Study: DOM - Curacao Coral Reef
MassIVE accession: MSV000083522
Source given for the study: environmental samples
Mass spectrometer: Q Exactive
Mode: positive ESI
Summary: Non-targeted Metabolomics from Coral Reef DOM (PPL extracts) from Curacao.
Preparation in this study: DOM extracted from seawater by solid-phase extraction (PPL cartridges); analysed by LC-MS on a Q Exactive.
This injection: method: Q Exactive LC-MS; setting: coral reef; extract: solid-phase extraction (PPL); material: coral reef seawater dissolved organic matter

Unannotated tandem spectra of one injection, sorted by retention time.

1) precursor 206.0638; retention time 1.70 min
strong (>30%): 206.064
medium (5-30%): 136.022
weak (<5%): 188.070 188.106

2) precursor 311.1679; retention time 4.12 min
strong (>30%): 311.167
medium (5-30%): 93.070 119.085 121.065 135.080 145.101 163.075 163.112 247.095 293.146

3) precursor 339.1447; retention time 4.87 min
strong (>30%): 187.112 215.107 229.123 233.117 257.118 261.113 275.128 293.139 303.124 321.135

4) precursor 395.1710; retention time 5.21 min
strong (>30%): 243.138 271.133 285.149 313.144 331.155 341.139 349.166 359.150 377.162 395.173

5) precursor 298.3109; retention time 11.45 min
strong (>30%): 298.311
medium (5-30%): 87.044

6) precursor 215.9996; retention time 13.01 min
strong (>30%): 87.977 173.989

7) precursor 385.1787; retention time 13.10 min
strong (>30%): 385.178
medium (5-30%): 90.977 324.326
weak (<5%): 117.896 137.925 236.908 296.295

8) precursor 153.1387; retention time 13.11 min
strong (>30%): 89.002 153.139
medium (5-30%): 79.997 98.007 101.011 112.018 117.959 135.970 140.975
weak (<5%): 118.968

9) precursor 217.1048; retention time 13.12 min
strong (>30%): 217.104
medium (5-30%): 80.948 133.929 134.927 151.940 152.938
weak (<5%): 93.901 135.066 170.949 175.955

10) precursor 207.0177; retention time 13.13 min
strong (>30%): 115.964
medium (5-30%): 116.972 133.975 156.991 165.991 184.002
weak (<5%): 148.087 165.114 166.098 190.097
